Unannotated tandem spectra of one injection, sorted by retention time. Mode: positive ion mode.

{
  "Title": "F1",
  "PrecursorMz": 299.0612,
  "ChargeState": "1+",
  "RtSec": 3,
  "mzs": [73.0471, 91.0578, 182.1353, 223.0803, 223.1011, 227.0408, 268.9954, 283.0499, 285.0275, 299.0605],
  "intensities": [138, 204, 44, 59, 62, 55, 335, 138, 1000, 87]
}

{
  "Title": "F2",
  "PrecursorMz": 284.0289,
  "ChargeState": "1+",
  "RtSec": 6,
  "mzs": [73.0473, 198.1478, 269.9781],
  "intensities": [246, 173, 1000]
}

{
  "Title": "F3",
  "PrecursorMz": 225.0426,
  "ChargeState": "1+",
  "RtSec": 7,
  "mzs": [73.0473, 74.9485, 91.0578, 95.1263, 151.1636, 207.0554, 209.0101, 209.0309, 211.0093, 225.0424],
  "intensities": [27, 14, 28, 13, 13, 52, 17, 39, 49, 1000]
}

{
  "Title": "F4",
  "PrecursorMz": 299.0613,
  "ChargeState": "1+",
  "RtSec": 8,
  "mzs": [73.0473, 91.0579, 223.0879, 225.0440, 227.0404, 267.0161, 268.9967, 283.0490, 285.0277, 299.0602],
  "intensities": [124, 209, 67, 61, 85, 77, 308, 171, 1000, 61]
}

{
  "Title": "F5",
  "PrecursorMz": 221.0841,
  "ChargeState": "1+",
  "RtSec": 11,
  "mzs": [57.0705, 73.0473, 75.0268, 91.0578, 93.0369, 111.0804, 114.0735, 193.1585, 206.1618, 221.0850],
  "intensities": [22, 452, 18, 1000, 26, 21, 20, 21, 18, 96]
}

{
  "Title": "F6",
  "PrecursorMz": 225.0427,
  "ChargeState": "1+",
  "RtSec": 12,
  "mzs": [73.0474, 91.0577, 169.0123, 179.0606, 207.0360, 207.0540, 209.0291, 211.0081, 221.1301, 225.0424],
  "intensities": [21, 40, 13, 19, 13, 62, 61, 66, 29, 1000]
}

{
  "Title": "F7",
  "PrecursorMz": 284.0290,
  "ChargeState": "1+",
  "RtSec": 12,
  "mzs": [66.0229, 73.0473, 74.0466, 91.0578, 112.1222, 152.0538, 267.9984, 269.9774],
  "intensities": [176, 237, 209, 403, 176, 172, 244, 1000]
}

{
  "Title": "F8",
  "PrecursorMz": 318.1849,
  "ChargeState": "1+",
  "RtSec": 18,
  "mzs": [57.0705, 74.0969, 125.0708, 181.0970, 227.0845, 245.0953, 286.1522],
  "intensities": [90, 1000, 13, 381, 11, 79, 14]
}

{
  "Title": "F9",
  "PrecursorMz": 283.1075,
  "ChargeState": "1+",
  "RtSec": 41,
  "mzs": [91.0576, 136.0239, 164.0554, 192.0867, 219.1102, 223.7878, 239.0815, 268.0855, 268.9745, 283.1079],
  "intensities": [29, 16, 13, 90, 479, 15, 15, 13, 107, 1000]
}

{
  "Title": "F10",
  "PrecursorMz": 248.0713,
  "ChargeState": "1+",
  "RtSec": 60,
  "mzs": [66.0319, 142.0627, 155.0449, 184.0732, 185.0809, 217.0704, 221.0378, 225.0425, 233.0478, 248.0711],
  "intensities": [26, 29, 17, 1000, 322, 51, 20, 80, 41, 830]
}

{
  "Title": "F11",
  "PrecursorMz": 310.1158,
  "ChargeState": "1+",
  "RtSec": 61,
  "mzs": [63.0464, 84.9606, 209.0693, 259.0940, 266.0892, 287.0894, 310.1159],
  "intensities": [46, 101, 61, 57, 102, 69, 1000]
}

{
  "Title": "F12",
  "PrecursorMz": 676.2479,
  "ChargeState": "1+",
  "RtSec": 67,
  "mzs": [79.8707, 289.1160, 295.0350, 303.3311, 470.0655, 676.2481],
  "intensities": [56, 70, 73, 68, 63, 1000]
}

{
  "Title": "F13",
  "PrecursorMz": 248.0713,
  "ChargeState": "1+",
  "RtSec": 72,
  "mzs": [55.0593, 116.8394, 184.0730, 185.0806, 217.0705, 222.9493, 225.0429, 248.0707],
  "intensities": [53, 58, 1000, 244, 75, 101, 277, 781]
}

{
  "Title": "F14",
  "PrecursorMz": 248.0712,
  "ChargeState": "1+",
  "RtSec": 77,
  "mzs": [57.9101, 184.0731, 185.0810, 217.0716, 225.0427, 233.0475, 248.0714],
  "intensities": [37, 1000, 281, 62, 322, 59, 916]
}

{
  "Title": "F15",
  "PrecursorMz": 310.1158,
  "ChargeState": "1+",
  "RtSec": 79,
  "mzs": [71.1098, 123.1804, 216.6791, 223.3914, 266.0893, 310.1157],
  "intensities": [47, 50, 52, 114, 100, 1000]
}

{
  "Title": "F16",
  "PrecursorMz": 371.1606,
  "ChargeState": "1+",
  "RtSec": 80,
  "mzs": [73.0473, 91.0577, 268.9771, 285.0089, 289.1501, 299.0614, 307.1622, 307.2207, 355.0698, 371.1598],
  "intensities": [100, 310, 41, 160, 23, 19, 1000, 15, 26, 69]
}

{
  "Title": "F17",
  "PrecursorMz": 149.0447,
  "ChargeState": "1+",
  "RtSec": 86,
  "mzs": [65.0391, 73.0473, 75.0264, 91.0580, 93.0370, 93.0698, 121.0284, 121.0642, 147.0443, 149.0443],
  "intensities": [227, 597, 366, 969, 473, 160, 1000, 127, 90, 683]
}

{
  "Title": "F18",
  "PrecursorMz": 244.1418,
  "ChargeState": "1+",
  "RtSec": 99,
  "mzs": [70.0658, 97.1084, 126.0381, 148.1947, 150.0273, 202.1258, 216.1212, 226.0867, 227.1052, 244.1414],
  "intensities": [105, 59, 67, 57, 66, 142, 70, 120, 66, 1000]
}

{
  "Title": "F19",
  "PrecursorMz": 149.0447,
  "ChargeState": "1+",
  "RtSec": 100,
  "mzs": [65.0395, 73.0476, 75.0270, 91.0579, 93.0372, 93.0705, 121.0285, 121.0651, 131.0500, 149.0446],
  "intensities": [199, 266, 141, 724, 285, 149, 1000, 72, 79, 431]
}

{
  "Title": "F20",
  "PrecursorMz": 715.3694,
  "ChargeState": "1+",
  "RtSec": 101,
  "mzs": [84.9600, 102.9706, 285.1119, 295.0970, 303.1231, 313.1064, 313.1478, 331.1168, 336.1219, 505.2275],
  "intensities": [267, 46, 172, 88, 111, 1000, 43, 386, 37, 35]
}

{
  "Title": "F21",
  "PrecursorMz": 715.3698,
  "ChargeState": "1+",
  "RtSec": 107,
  "mzs": [84.9601, 185.8516, 285.1118, 295.0966, 303.1233, 313.1063, 331.1176, 459.8867, 584.4965],
  "intensities": [268, 44, 202, 86, 108, 1000, 435, 43, 42]
}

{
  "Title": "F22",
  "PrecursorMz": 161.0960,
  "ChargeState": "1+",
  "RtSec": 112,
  "mzs": [81.0703, 88.0218, 91.0546, 105.0702, 114.9708, 119.0854, 133.0648, 133.1011, 137.9865, 161.0940],
  "intensities": [66, 75, 92, 238, 77, 192, 1000, 154, 115, 651]
}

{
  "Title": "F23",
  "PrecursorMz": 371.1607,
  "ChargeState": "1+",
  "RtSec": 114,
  "mzs": [73.0474, 91.0577, 136.0729, 180.0625, 190.1201, 250.1405, 265.1159, 285.0089, 355.0692, 371.1605],
  "intensities": [279, 1000, 118, 183, 189, 203, 292, 467, 121, 828]
}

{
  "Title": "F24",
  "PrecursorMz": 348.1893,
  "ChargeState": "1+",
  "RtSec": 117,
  "mzs": [70.0657, 74.0968, 83.0402, 85.0020, 101.8620, 210.7578, 303.0536, 325.1135, 348.1882],
  "intensities": [55, 57, 38, 35, 41, 46, 52, 130, 1000]
}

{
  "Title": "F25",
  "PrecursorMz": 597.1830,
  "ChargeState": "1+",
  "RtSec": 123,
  "mzs": [183.0874, 288.0715, 325.0654, 342.0797, 343.0763, 353.0609, 371.0737, 569.1870],
  "intensities": [17, 23, 35, 20, 1000, 150, 45, 108]
}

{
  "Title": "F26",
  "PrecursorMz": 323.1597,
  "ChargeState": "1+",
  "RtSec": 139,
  "mzs": [69.0340, 71.0495, 81.0339, 99.0445, 173.1072, 189.1019, 201.1016, 203.1178, 305.1491, 323.1583],
  "intensities": [50, 41, 69, 42, 83, 1000, 41, 50, 181, 505]
}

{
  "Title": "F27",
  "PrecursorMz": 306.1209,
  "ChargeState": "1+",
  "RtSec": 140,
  "mzs": [51.9059, 54.9725, 70.9102, 74.0968, 127.0369, 132.0070, 152.8951, 202.0474, 303.9084, 306.1223],
  "intensities": [27, 27, 28, 51, 106, 32, 41, 117, 33, 1000]
}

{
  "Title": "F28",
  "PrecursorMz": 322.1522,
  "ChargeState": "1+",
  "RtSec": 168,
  "mzs": [74.0970, 182.0489, 218.1440, 218.1709, 244.0788, 299.0614, 303.3390, 322.1520],
  "intensities": [28, 44, 71, 141, 1000, 97, 45, 794]
}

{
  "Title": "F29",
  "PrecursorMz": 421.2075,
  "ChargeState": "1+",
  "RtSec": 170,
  "mzs": [206.7774, 220.1439, 243.0873, 244.0953, 274.9204, 378.1530, 421.2095],
  "intensities": [40, 151, 1000, 179, 42, 951, 49]
}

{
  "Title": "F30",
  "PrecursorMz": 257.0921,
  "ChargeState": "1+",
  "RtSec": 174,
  "mzs": [70.0652, 84.0813, 112.0758, 140.0703, 169.0761, 197.0705, 215.0814, 216.0756, 229.1697, 243.0761],
  "intensities": [41, 212, 892, 509, 131, 383, 1000, 170, 42, 984]
}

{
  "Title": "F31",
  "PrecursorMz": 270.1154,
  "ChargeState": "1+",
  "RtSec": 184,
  "mzs": [164.0829, 181.0318, 191.0390, 196.0551, 196.0763, 206.0268, 211.0784, 222.0217, 237.0434, 252.0686],
  "intensities": [65, 96, 53, 1000, 49, 67, 924, 57, 33, 457]
}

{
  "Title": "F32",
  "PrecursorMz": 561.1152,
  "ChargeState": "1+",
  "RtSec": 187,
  "mzs": [54.0373, 246.1310, 277.0464, 277.1783, 307.0572],
  "intensities": [57, 65, 597, 91, 1000]
}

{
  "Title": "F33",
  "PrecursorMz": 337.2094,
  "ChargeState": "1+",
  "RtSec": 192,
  "mzs": [78.9818, 115.9055, 123.0440, 138.0544, 215.0699, 291.1110, 312.6625, 319.1077, 333.9532, 337.2080],
  "intensities": [37, 35, 34, 47, 38, 50, 35, 518, 34, 1000]
}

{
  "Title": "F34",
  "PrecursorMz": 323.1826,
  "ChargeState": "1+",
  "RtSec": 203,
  "mzs": [125.1245, 231.0842, 248.0829, 263.1072, 276.0765, 291.1011, 292.1092, 308.1046, 323.1821],
  "intensities": [36, 52, 37, 70, 62, 173, 44, 57, 1000]
}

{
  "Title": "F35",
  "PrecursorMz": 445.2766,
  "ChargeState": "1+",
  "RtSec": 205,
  "mzs": [73.0475, 91.0575, 103.8761, 133.0649, 149.0594, 167.0554, 220.9655, 359.0301, 371.7689, 445.2762],
  "intensities": [44, 118, 30, 69, 32, 63, 118, 41, 31, 1000]
}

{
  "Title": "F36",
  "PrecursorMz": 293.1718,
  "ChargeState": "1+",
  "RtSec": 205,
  "mzs": [95.0862, 146.0591, 156.0108, 217.0972, 221.2307, 275.1617, 293.1717],
  "intensities": [67, 56, 182, 68, 151, 62, 1000]
}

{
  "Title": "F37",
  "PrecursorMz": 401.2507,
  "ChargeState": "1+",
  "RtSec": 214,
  "mzs": [55.9694, 74.0969, 317.6713, 359.2032, 401.2504],
  "intensities": [33, 107, 32, 143, 1000]
}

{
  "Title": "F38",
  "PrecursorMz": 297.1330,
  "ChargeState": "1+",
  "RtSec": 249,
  "mzs": [57.0704, 91.0576, 112.0760, 133.0648, 178.1223, 196.1330, 213.1591, 266.9982, 279.1136, 283.0301],
  "intensities": [82, 82, 190, 1000, 64, 71, 214, 105, 68, 260]
}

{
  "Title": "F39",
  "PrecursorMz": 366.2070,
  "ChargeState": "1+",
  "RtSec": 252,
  "mzs": [51.9519, 74.0970, 130.0301, 167.1442, 217.1561, 220.1297, 220.1527, 234.1458, 302.2086, 366.2063],
  "intensities": [52, 129, 58, 59, 70, 59, 228, 533, 595, 1000]
}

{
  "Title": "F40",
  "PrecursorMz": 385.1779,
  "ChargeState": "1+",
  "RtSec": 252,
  "mzs": [58.8967, 180.0839, 196.1811, 221.1691, 256.7145, 385.1776],
  "intensities": [27, 34, 30, 106, 36, 1000]
}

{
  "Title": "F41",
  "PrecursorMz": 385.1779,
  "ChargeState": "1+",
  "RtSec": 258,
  "mzs": [111.0675, 154.0856, 156.1012, 188.0358, 223.9496, 252.2677, 325.2843, 325.3170, 367.2943, 385.1783],
  "intensities": [26, 27, 44, 26, 34, 27, 1000, 23, 403, 815]
}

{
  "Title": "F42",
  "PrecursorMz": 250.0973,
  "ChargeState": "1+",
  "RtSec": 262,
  "mzs": [84.0446, 154.0650, 181.0759, 190.1671, 209.0711, 219.1814, 219.2093, 227.0421, 227.0812, 250.0963],
  "intensities": [35, 40, 383, 32, 101, 34, 57, 31, 1000, 53]
}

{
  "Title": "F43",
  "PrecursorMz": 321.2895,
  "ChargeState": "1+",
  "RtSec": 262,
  "mzs": [58.0658, 107.0493, 108.0526, 123.1178, 136.0745, 212.2370, 213.2407, 214.2534, 215.2558, 321.2915],
  "intensities": [119, 193, 99, 33, 31, 52, 82, 26, 28, 1000]
}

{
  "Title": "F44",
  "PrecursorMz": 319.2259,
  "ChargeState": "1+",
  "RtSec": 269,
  "mzs": [81.0704, 91.0546, 93.0702, 95.0858, 107.0858, 109.1014, 121.1011, 135.1169, 149.1323, 319.2242],
  "intensities": [891, 542, 484, 830, 568, 573, 438, 624, 521, 1000]
}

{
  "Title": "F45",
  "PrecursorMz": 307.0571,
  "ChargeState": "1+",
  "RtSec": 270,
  "mzs": [58.0657, 59.0691, 91.0546, 92.0579, 93.0613, 94.0646, 213.2402, 214.2438, 215.2473, 307.0584],
  "intensities": [476, 292, 600, 1000, 452, 55, 201, 442, 266, 102]
}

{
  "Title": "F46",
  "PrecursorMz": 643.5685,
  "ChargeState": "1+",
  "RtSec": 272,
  "mzs": [58.0657, 91.0546, 212.2369, 304.2993],
  "intensities": [105, 307, 197, 1000]
}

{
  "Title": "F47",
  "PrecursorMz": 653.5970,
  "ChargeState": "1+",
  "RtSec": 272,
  "mzs": [58.0657, 76.0722, 91.0545, 212.2368, 304.2990],
  "intensities": [121, 10, 337, 206, 1000]
}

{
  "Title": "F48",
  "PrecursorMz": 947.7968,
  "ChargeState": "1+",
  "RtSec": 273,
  "mzs": [91.0546, 212.2370, 304.2992, 305.3029],
  "intensities": [285, 206, 1000, 15]
}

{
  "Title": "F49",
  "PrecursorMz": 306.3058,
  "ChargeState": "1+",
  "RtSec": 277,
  "mzs": [58.0657, 59.0691, 60.0724, 91.0546, 92.0579, 93.0612, 212.2370, 213.2404, 214.2437, 306.3058],
  "intensities": [302, 96, 6, 493, 497, 100, 45, 209, 194, 1000]
}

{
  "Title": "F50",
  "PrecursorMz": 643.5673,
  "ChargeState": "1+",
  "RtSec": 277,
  "mzs": [58.0657, 76.0724, 91.0546, 212.2369, 304.2992],
  "intensities": [104, 11, 303, 195, 1000]
}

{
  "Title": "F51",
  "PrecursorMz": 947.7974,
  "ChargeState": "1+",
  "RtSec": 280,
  "mzs": [76.0721, 91.0546, 212.2370, 304.2993, 305.3018],
  "intensities": [10, 268, 181, 1000, 13]
}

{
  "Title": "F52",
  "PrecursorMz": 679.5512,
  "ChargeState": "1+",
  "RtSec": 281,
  "mzs": [58.0657, 91.0546, 212.2369, 304.2992],
  "intensities": [108, 337, 186, 1000]
}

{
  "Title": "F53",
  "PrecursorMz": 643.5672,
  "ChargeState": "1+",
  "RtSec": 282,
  "mzs": [58.0657, 76.0724, 91.0546, 212.2370, 304.2992],
  "intensities": [105, 10, 285, 191, 1000]
}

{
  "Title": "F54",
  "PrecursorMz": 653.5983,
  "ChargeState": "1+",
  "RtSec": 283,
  "mzs": [58.0657, 76.0723, 91.0546, 212.2369, 304.2991],
  "intensities": [108, 11, 298, 194, 1000]
}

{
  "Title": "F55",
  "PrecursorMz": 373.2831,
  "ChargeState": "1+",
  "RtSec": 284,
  "mzs": [91.0575, 148.0391, 160.0391, 188.0703, 269.2665, 270.2700, 373.2842],
  "intensities": [12, 12, 698, 1000, 13, 22, 542]
}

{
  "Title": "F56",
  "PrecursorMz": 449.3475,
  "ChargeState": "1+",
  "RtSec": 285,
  "mzs": [57.0705, 74.0969, 209.1280, 252.8481, 293.1882, 302.1859, 369.2970, 376.2584, 376.3129, 449.3498],
  "intensities": [145, 986, 39, 20, 36, 90, 35, 1000, 41, 29]
}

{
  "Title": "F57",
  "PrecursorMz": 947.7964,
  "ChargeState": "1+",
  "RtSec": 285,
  "mzs": [91.0546, 212.2370, 304.2992, 305.3036],
  "intensities": [278, 192, 1000, 20]
}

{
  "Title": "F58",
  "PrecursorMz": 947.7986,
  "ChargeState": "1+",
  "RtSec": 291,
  "mzs": [76.0725, 91.0546, 212.2370, 304.2994, 305.3023],
  "intensities": [12, 285, 190, 1000, 16]
}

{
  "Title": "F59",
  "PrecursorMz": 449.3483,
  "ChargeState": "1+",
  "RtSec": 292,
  "mzs": [57.0704, 71.0862, 74.0970, 220.2112, 252.0378, 260.7234, 292.2004, 302.1851, 369.2975, 376.2591],
  "intensities": [136, 35, 1000, 96, 29, 26, 39, 79, 58, 986]
}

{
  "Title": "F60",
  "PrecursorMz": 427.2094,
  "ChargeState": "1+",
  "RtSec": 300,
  "mzs": [95.9665, 133.0645, 142.9384, 198.2336, 218.9599, 224.1994, 303.3350, 324.3246, 347.2528, 427.2090],
  "intensities": [24, 75, 307, 28, 159, 33, 37, 42, 29, 1000]
}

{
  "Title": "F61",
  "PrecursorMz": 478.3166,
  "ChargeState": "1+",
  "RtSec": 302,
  "mzs": [74.0968, 95.0016, 291.8378, 303.3130, 325.2708],
  "intensities": [268, 35, 39, 43, 1000]
}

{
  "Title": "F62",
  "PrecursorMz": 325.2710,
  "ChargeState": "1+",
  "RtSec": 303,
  "mzs": [137.0596, 194.0600, 213.0894, 218.1927, 218.2193, 264.1174, 303.3320, 305.7675, 325.2708],
  "intensities": [98, 37, 33, 84, 156, 28, 58, 28, 1000]
}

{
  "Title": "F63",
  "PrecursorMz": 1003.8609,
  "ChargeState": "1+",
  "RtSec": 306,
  "mzs": [83.0799, 91.0546, 240.2682, 332.3305],
  "intensities": [11, 286, 192, 1000]
}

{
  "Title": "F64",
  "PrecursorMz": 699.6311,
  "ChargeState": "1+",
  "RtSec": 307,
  "mzs": [58.0657, 83.0796, 91.0546, 240.2682, 332.3304],
  "intensities": [120, 10, 305, 191, 1000]
}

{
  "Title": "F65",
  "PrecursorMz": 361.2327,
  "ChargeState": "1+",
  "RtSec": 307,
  "mzs": [58.0657, 59.0686, 91.0546, 92.0580, 203.7777, 268.2996, 269.3022, 299.2336, 343.2241, 361.2339],
  "intensities": [290, 43, 672, 235, 45, 135, 309, 660, 56, 1000]
}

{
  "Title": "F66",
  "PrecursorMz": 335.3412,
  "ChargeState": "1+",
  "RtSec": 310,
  "mzs": [58.0657, 59.0691, 91.0546, 92.0579, 93.0612, 94.0644, 241.2715, 242.2748, 243.2782, 335.3403],
  "intensities": [273, 130, 320, 468, 174, 17, 83, 200, 131, 1000]
}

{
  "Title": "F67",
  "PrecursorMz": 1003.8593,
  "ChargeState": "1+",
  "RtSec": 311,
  "mzs": [83.0798, 91.0545, 240.2681, 332.3303],
  "intensities": [11, 305, 198, 1000]
}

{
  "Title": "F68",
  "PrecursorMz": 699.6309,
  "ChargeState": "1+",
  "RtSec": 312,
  "mzs": [58.0657, 91.0546, 240.2680, 332.3305],
  "intensities": [127, 288, 204, 1000]
}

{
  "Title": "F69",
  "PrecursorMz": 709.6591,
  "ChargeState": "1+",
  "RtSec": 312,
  "mzs": [58.0657, 83.0797, 91.0545, 240.2680, 332.3303],
  "intensities": [154, 10, 369, 216, 1000]
}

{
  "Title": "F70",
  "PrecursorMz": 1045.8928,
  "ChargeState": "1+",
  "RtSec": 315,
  "mzs": [83.0798, 91.0546, 240.2682, 332.3305],
  "intensities": [11, 291, 177, 1000]
}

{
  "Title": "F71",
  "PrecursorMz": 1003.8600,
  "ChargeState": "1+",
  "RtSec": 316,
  "mzs": [83.0799, 91.0546, 240.2683, 332.3306],
  "intensities": [11, 307, 215, 1000]
}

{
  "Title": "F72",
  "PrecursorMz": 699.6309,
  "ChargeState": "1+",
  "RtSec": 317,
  "mzs": [58.0658, 83.0797, 91.0546, 240.2683, 332.3306],
  "intensities": [124, 11, 323, 201, 1000]
}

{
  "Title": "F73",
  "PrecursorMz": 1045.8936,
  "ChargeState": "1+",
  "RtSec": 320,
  "mzs": [83.0799, 91.0546, 240.2682, 332.3305],
  "intensities": [11, 301, 205, 1000]
}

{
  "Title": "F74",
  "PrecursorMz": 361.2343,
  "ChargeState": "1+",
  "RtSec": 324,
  "mzs": [58.0658, 59.0691, 65.0392, 91.0546, 92.0579, 136.1118, 268.2996, 269.3029, 317.2450, 361.2343],
  "intensities": [269, 33, 6, 503, 178, 6, 74, 192, 29, 1000]
}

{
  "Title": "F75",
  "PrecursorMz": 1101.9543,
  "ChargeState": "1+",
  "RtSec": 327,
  "mzs": [90.0872, 91.0546, 268.2993, 360.3617],
  "intensities": [10, 296, 205, 1000]
}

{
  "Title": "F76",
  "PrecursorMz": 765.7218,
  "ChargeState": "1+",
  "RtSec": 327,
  "mzs": [58.0658, 90.0873, 91.0546, 268.2994, 360.3617, 361.3642],
  "intensities": [144, 12, 335, 203, 1000, 23]
}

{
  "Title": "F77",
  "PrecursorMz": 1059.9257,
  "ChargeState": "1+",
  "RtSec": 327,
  "mzs": [90.0872, 91.0546, 268.2995, 360.3618],
  "intensities": [11, 319, 209, 1000]
}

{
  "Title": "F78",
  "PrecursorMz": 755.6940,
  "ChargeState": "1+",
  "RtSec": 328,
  "mzs": [58.0658, 91.0546, 268.2686, 268.2994, 303.3459, 360.3618],
  "intensities": [122, 298, 15, 193, 12, 1000]
}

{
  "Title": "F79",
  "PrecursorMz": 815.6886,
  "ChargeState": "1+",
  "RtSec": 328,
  "mzs": [58.0658, 90.0880, 90.0936, 91.0545, 268.2994, 360.3617, 458.3876],
  "intensities": [127, 12, 12, 278, 172, 1000, 11]
}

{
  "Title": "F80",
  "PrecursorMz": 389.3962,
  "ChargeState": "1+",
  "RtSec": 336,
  "mzs": [58.0657, 59.0691, 65.0391, 91.0546, 92.0579, 296.3305, 297.3339, 389.3961],
  "intensities": [412, 52, 8, 716, 246, 101, 311, 1000]
}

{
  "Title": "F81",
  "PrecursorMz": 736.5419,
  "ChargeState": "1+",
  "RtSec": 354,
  "mzs": [57.0705, 74.0969, 89.0602, 327.0790, 383.1404, 439.2020, 495.2649, 551.3284, 607.3912, 616.4454],
  "intensities": [145, 1000, 26, 24, 42, 67, 108, 49, 33, 37]
}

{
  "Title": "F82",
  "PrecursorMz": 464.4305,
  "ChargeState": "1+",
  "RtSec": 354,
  "mzs": [57.0705, 74.0969, 218.9397],
  "intensities": [105, 1000, 16]
}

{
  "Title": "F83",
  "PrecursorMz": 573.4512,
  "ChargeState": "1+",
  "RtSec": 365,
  "mzs": [57.0705, 74.0969, 303.3375, 314.7354, 316.6780],
  "intensities": [72, 1000, 14, 11, 11]
}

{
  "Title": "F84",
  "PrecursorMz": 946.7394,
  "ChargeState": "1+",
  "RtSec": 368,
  "mzs": [251.0461, 284.2934, 327.0776, 327.1212, 383.1399, 439.2025, 495.2650, 551.3277, 607.3896, 663.4525],
  "intensities": [14, 13, 219, 11, 431, 624, 1000, 533, 306, 57]
}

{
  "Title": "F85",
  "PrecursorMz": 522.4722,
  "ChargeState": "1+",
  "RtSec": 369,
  "mzs": [57.0705, 58.0648, 71.0861, 74.0969, 85.1016, 220.2539, 369.2970],
  "intensities": [145, 18, 35, 1000, 21, 17, 276]
}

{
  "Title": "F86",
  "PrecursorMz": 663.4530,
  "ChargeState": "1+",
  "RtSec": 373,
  "mzs": [55.0281, 57.0705, 74.0969, 251.0463, 327.0774, 383.1400, 439.2025, 495.2650, 551.3276, 607.3897],
  "intensities": [41, 254, 25, 40, 426, 546, 678, 1000, 353, 68]
}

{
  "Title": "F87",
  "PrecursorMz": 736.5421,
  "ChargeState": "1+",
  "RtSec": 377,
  "mzs": [57.0705, 74.0969, 327.0779, 383.1400, 439.2027, 495.2650, 551.3275, 607.3894],
  "intensities": [145, 1000, 24, 43, 65, 106, 55, 33]
}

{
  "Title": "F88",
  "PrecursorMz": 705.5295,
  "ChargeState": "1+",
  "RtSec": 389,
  "mzs": [57.0706, 74.0969, 138.0521, 184.0583, 219.7962, 226.0675, 438.2814, 452.2980, 552.4846, 705.5384],
  "intensities": [68, 1000, 24, 15, 46, 19, 106, 128, 33, 350]
}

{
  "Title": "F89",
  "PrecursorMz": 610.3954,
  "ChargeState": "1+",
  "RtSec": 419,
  "mzs": [74.0970, 224.7822, 457.3491],
  "intensities": [176, 40, 1000]
}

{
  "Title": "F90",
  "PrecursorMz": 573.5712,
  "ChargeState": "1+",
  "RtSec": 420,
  "mzs": [62.8894, 71.0496, 74.0970, 74.1011, 224.7641, 276.7090, 492.0441, 503.5297, 573.5714],
  "intensities": [17, 240, 117, 18, 29, 25, 21, 386, 1000]
}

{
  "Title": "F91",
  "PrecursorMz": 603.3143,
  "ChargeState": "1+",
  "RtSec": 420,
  "mzs": [67.0332, 95.0857, 142.9386, 162.8290, 271.7922, 303.3349, 471.3776, 483.3664, 523.3632, 603.3158],
  "intensities": [52, 34, 43, 33, 31, 63, 34, 175, 55, 1000]
}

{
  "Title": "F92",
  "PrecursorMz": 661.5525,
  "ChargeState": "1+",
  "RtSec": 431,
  "mzs": [54.0827, 57.0705, 74.0968, 97.0276, 303.3244, 661.5526],
  "intensities": [54, 80, 460, 46, 191, 1000]
}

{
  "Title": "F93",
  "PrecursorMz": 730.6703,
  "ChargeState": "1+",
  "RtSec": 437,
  "mzs": [57.0705, 70.9437, 74.0969, 178.1953, 218.9161, 303.3374, 323.2393, 479.8781, 528.3420, 721.0382],
  "intensities": [135, 34, 1000, 36, 171, 54, 35, 37, 35, 37]
}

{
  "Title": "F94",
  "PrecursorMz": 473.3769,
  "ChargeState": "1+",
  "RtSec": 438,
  "mzs": [57.0704, 71.8771, 74.0970, 303.3232, 454.6566],
  "intensities": [59, 18, 1000, 42, 20]
}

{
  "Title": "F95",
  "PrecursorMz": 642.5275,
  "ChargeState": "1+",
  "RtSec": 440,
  "mzs": [57.0706, 63.9736, 74.0970, 218.1153, 218.1417, 303.3135, 304.1489, 328.2645],
  "intensities": [139, 26, 1000, 60, 189, 42, 30, 30]
}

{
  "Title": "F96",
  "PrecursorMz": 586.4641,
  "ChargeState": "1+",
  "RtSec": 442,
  "mzs": [57.0704, 74.0970, 226.0989, 250.0618, 282.1645, 306.1246, 362.1877, 418.2499, 474.3123, 530.3746],
  "intensities": [207, 697, 53, 78, 39, 284, 396, 494, 1000, 234]
}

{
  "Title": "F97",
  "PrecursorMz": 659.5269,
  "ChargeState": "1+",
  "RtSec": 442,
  "mzs": [57.0705, 74.0969, 81.0703, 282.1617, 306.1242, 362.1868, 418.2497, 474.3124, 530.3750, 586.4377],
  "intensities": [133, 550, 23, 31, 112, 284, 467, 1000, 476, 219]
}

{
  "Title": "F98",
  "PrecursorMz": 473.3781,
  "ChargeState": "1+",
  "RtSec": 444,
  "mzs": [57.0705, 74.0969, 81.0701, 95.0857, 108.0884, 109.1012, 110.1047, 119.0850, 145.1011, 360.3207],
  "intensities": [84, 1000, 31, 40, 16, 27, 16, 18, 19, 19]
}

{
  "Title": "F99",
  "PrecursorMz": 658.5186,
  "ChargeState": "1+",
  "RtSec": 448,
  "mzs": [57.0706, 74.0970, 81.0700, 95.0862, 109.1015, 167.1434, 309.2781, 349.0543, 658.5212],
  "intensities": [109, 1000, 37, 50, 41, 29, 68, 36, 35]
}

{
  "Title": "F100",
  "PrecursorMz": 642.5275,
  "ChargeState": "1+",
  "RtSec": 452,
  "mzs": [57.0705, 74.0969, 219.1923, 303.3197, 369.1334, 504.2216, 600.8553, 642.5353],
  "intensities": [128, 1000, 132, 41, 34, 31, 29, 57]
}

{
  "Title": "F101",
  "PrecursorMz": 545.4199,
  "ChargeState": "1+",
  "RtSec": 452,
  "mzs": [57.0705, 74.0970, 91.0545, 218.2776, 303.3153, 475.4942],
  "intensities": [75, 1000, 37, 240, 52, 37]
}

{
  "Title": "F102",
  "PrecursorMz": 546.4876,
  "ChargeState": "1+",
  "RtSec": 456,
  "mzs": [57.0706, 59.8913, 74.0970, 101.0059, 219.1134, 264.2679, 273.7123],
  "intensities": [82, 31, 1000, 35, 183, 135, 37]
}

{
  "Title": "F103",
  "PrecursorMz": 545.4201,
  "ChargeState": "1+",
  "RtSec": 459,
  "mzs": [57.0708, 74.0970, 83.0500, 117.9426, 209.9211, 303.3414],
  "intensities": [59, 1000, 52, 49, 48, 103]
}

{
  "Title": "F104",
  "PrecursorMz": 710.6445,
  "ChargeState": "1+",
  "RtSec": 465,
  "mzs": [53.0605, 57.0704, 61.9535, 74.0969, 218.2285, 218.2554, 238.0265, 303.3421],
  "intensities": [41, 91, 47, 1000, 145, 160, 49, 73]
}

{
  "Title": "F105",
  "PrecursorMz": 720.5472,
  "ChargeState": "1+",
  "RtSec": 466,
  "mzs": [57.0704, 74.0970, 303.3173, 303.3511, 385.2291, 423.2067, 479.2719, 535.3337, 591.3951, 647.4557],
  "intensities": [156, 962, 55, 62, 83, 173, 331, 1000, 338, 58]
}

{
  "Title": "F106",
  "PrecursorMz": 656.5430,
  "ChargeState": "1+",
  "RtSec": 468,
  "mzs": [57.0708, 60.0452, 74.0969, 81.8845, 220.2348, 303.3300],
  "intensities": [130, 72, 1000, 47, 173, 48]
}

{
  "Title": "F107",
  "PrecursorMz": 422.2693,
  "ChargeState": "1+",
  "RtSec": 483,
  "mzs": [57.0705, 74.0969, 101.0007, 165.9200, 184.9823, 303.3373, 342.2691, 349.1799, 417.1463],
  "intensities": [114, 1000, 43, 47, 49, 91, 466, 310, 57]
}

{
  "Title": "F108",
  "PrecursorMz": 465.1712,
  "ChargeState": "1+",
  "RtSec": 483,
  "mzs": [116.9721, 191.0366, 218.0598, 232.0751, 246.0905, 260.1068, 385.2919, 437.1498, 442.1540, 460.1663],
  "intensities": [671, 455, 504, 674, 540, 545, 1000, 915, 829, 651]
}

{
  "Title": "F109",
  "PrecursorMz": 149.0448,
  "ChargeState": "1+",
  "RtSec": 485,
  "mzs": [73.0472, 91.0580, 93.0369, 121.0284, 149.0442],
  "intensities": [525, 1000, 478, 716, 616]
}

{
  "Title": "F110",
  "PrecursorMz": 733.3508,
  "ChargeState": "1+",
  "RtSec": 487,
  "mzs": [54.9720, 371.1622, 385.1778, 485.3660, 733.3512],
  "intensities": [11, 1000, 964, 11, 165]
}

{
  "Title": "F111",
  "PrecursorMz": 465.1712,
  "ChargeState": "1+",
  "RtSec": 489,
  "mzs": [131.0001, 204.0445, 205.0517, 217.0513, 218.0597, 297.0087, 311.0233, 381.1025, 419.1386, 437.1492],
  "intensities": [557, 592, 416, 290, 1000, 723, 375, 282, 626, 942]
}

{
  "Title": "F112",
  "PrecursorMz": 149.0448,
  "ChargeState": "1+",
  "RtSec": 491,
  "mzs": [73.0472, 75.0266, 91.0579, 93.0367, 93.0542, 121.0285, 149.0444],
  "intensities": [375, 269, 1000, 383, 123, 315, 461]
}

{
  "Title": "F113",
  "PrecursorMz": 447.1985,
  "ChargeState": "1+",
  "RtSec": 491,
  "mzs": [91.0574, 328.3396, 365.1470, 383.1547, 401.1662, 419.1736, 437.1841],
  "intensities": [20, 20, 83, 118, 1000, 331, 30]
}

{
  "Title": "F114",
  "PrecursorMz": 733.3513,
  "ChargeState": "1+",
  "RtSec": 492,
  "mzs": [181.2132, 222.1455, 230.0801, 371.1621, 371.2153, 385.1776, 450.0209, 560.1661, 596.1067, 733.3486],
  "intensities": [29, 31, 27, 926, 41, 1000, 28, 31, 27, 183]
}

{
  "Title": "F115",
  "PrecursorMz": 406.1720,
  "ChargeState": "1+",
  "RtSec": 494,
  "mzs": [219.1460, 260.0031, 277.0052, 278.0131, 296.0203, 303.3369, 365.1442, 383.1551, 401.1665, 401.2145],
  "intensities": [54, 17, 24, 52, 10, 14, 49, 127, 1000, 11]
}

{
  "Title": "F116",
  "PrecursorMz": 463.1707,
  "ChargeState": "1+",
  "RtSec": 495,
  "mzs": [105.0704, 176.9984, 222.0004, 395.0990, 397.1122, 399.1292, 417.1384, 417.1977, 435.1452, 440.1546],
  "intensities": [82, 77, 107, 198, 610, 234, 1000, 84, 408, 151]
}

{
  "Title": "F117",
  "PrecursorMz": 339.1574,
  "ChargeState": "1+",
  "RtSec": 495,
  "mzs": [63.0457, 64.0070, 67.9959, 94.9073, 142.9385, 220.9212, 303.3386, 333.3436, 339.1581],
  "intensities": [63, 58, 55, 53, 1000, 212, 68, 69, 653]
}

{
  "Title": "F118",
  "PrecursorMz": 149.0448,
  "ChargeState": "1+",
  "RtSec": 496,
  "mzs": [73.0473, 75.0266, 91.0577, 93.0368, 121.0287, 149.0447],
  "intensities": [465, 296, 1000, 389, 326, 605]
}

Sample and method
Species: Streptomyces sp.
Mass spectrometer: Q Exactive HF
Dataset: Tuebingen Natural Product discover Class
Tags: Natural compounds, Streptomyces
